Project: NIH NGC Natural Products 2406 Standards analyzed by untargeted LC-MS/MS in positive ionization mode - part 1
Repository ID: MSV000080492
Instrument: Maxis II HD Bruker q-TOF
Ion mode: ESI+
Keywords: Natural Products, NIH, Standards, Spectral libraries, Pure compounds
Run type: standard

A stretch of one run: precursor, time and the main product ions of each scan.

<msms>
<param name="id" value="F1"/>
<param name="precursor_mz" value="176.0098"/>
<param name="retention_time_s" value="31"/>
<mz>76.919 77.990 86.006 86.990 95.010 104.011 104.117 116.006 118.003</mz>
<ab>17 26 17 21 100 77 7 20 27</ab>
</msms>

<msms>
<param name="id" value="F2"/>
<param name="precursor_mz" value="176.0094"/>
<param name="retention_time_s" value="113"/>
<mz>76.999 86.002 86.993 95.009 104.013 116.007 120.965 125.012 146.008</mz>
<ab>4 36 28 100 80 33 5 17 14</ab>
</msms>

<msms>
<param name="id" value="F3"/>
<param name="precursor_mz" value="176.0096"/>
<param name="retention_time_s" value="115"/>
<mz>76.997 86.006 94.990 95.010 104.014 104.930 107.007 118.949 125.013 146.008</mz>
<ab>16 48 15 89 100 13 16 9 25 9</ab>
</msms>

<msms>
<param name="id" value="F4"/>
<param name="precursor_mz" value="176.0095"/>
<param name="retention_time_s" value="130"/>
<mz>86.005 86.996 88.002 95.009 102.955 104.016 105.014 108.995 116.006 146.011</mz>
<ab>8 10 13 100 7 37 7 9 48 21</ab>
</msms>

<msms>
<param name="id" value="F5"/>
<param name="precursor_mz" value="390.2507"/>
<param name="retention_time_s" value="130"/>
<mz>109.102 155.108 185.041 236.152 237.153 249.029 274.121 291.037 372.235 390.251</mz>
<ab>13 4 9 37 8 5 8 8 9 100</ab>
</msms>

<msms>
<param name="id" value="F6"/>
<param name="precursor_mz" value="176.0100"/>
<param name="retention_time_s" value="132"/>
<mz>77.988 86.004 95.009 104.013 105.017 107.004 116.007 118.949 125.011 146.005</mz>
<ab>5 31 100 60 4 14 21 4 29 11</ab>
</msms>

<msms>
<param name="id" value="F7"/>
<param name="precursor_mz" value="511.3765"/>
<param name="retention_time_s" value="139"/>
<mz>81.070 93.071 105.071 119.086 121.102 196.170 220.171 221.172 238.182 239.186</mz>
<ab>5 19 7 15 51 14 100 7 67 9</ab>
</msms>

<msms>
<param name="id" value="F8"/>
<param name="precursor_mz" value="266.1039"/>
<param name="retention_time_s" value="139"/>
<mz>118.069 147.069 174.051 175.066 176.068 188.073 217.080 218.049 236.057 248.093</mz>
<ab>15 20 17 32 25 28 18 21 18 100</ab>
</msms>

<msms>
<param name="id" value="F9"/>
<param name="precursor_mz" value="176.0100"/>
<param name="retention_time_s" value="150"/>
<mz>77.993 86.006 86.953 95.009 95.980 96.004 104.015 116.002 125.011 146.008</mz>
<ab>14 28 9 100 10 14 69 49 20 26</ab>
</msms>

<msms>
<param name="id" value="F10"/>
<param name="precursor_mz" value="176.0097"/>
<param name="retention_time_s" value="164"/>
<mz>74.976 77.993 86.004 95.010 96.000 104.014 104.042 116.005 125.009 146.008</mz>
<ab>5 5 21 100 13 26 7 22 13 9</ab>
</msms>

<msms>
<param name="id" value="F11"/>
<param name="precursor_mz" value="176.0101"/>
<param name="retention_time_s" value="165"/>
<mz>86.006 86.993 95.009 95.998 97.995 104.015 105.013 116.006 125.006 146.010</mz>
<ab>15 6 100 29 8 66 16 25 9 10</ab>
</msms>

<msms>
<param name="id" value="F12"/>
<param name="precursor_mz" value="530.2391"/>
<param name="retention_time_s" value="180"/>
<mz>107.047 136.076 184.207 312.177 360.671 490.223 508.220 521.230 521.738 530.238</mz>
<ab>10 11 7 8 6 6 10 9 6 100</ab>
</msms>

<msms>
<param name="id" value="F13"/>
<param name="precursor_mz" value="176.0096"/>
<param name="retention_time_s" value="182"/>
<mz>80.014 86.004 86.992 95.008 104.012 107.116 109.026 116.006 125.009</mz>
<ab>12 25 6 100 40 6 8 17 25</ab>
</msms>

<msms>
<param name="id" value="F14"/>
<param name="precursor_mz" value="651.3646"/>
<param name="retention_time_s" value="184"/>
<mz>86.096 135.044 187.075 201.094 229.086 302.174 314.176 320.186 332.187 333.190</mz>
<ab>12 74 24 9 13 39 48 22 100 20</ab>
</msms>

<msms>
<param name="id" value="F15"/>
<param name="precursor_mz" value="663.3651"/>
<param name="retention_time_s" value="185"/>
<mz>86.096 135.044 149.059 171.081 187.076 229.082 314.175 332.186 333.187 334.200</mz>
<ab>16 45 9 9 23 9 49 100 12 9</ab>
</msms>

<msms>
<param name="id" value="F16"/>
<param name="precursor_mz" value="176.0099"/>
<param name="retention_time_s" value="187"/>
<mz>76.971 82.009 86.005 88.002 95.010 95.997 104.014 116.005 125.014 146.007</mz>
<ab>25 17 12 11 71 27 94 100 35 14</ab>
</msms>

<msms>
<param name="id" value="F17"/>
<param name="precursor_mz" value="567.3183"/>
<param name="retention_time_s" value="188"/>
<mz>119.086 131.085 145.100 189.121 203.072 217.122 233.154 245.120 263.127 281.137</mz>
<ab>18 49 28 19 28 32 100 19 21 30</ab>
</msms>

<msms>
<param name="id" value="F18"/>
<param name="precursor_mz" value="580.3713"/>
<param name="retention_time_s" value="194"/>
<mz>84.082 86.095 149.097 208.133 226.145 269.183 368.257 467.284 552.383 580.374</mz>
<ab>28 26 23 37 28 22 28 25 43 100</ab>
</msms>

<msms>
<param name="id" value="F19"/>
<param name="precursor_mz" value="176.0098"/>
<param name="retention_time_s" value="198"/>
<mz>76.997 86.003 86.997 95.009 96.003 104.015 105.016 108.002 116.005 125.012</mz>
<ab>14 33 18 100 15 22 21 14 31 34</ab>
</msms>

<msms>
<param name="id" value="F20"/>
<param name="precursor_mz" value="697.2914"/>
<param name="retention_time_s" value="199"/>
<mz>79.020 80.026 109.063 253.198 263.163 369.126 398.171 438.345 439.211 440.219</mz>
<ab>100 17 11 13 10 12 11 10 15 15</ab>
</msms>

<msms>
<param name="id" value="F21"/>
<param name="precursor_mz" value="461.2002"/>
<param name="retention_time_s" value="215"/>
<mz>78.044 95.051 105.034 112.083 123.044 133.100 140.078 262.112 409.120 427.276</mz>
<ab>4 8 100 8 14 4 47 4 10 4</ab>
</msms>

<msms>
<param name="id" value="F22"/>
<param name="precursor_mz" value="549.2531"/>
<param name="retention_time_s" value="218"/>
<mz>79.022 95.048 151.074 161.096 199.114 209.100 347.207 411.214 439.211 453.228</mz>
<ab>51 28 28 23 25 21 21 31 100 42</ab>
</msms>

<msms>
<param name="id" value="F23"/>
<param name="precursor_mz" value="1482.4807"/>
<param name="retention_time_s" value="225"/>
<mz>95.047 105.034 106.037 123.044 227.073 367.120 368.124 369.126 489.163 511.141</mz>
<ab>3 80 12 14 4 100 24 6 5 11</ab>
</msms>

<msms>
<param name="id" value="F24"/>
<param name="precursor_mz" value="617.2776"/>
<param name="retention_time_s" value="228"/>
<mz>298.141 313.164 341.151 359.167 373.185 391.184 433.205 451.220 539.269 540.279</mz>
<ab>10 8 10 21 11 9 18 10 100 21</ab>
</msms>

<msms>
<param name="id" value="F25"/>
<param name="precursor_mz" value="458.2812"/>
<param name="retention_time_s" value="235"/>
<mz>120.073 205.152 238.042 245.072 309.090 313.163 321.307 358.317 365.109 458.282</mz>
<ab>2 2 2 2 2 1 2 2 2 100</ab>
</msms>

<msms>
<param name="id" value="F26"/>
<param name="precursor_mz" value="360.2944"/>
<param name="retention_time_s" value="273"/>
<mz>79.022 83.083 97.065 97.103 239.269 247.250 248.243 265.257 266.256 282.281</mz>
<ab>100 8 8 16 5 5 6 10 7 79</ab>
</msms>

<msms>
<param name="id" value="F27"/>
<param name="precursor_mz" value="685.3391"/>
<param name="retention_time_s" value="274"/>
<mz>105.034 106.038 123.044 133.106 165.053 227.078 231.209 363.236 381.245 409.127</mz>
<ab>100 19 16 6 7 8 8 15 8 16</ab>
</msms>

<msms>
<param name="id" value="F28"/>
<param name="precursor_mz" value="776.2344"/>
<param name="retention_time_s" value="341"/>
<mz>91.057 223.064 225.043 285.012 299.064 300.062 355.071 359.030 371.101 429.093</mz>
<ab>42 33 66 53 100 33 92 39 63 41</ab>
</msms>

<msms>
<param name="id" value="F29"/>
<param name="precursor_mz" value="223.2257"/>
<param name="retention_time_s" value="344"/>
<mz>91.054 92.057 107.085 108.089 122.105 123.116 136.119 149.133 150.137 206.200</mz>
<ab>20 17 27 21 13 14 15 26 100 27</ab>
</msms>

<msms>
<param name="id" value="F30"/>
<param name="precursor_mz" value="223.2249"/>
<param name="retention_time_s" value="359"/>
<mz>91.056 93.071 105.048 107.087 110.106 120.087 124.120 150.137 163.149 206.201</mz>
<ab>17 28 11 29 10 10 10 100 11 23</ab>
</msms>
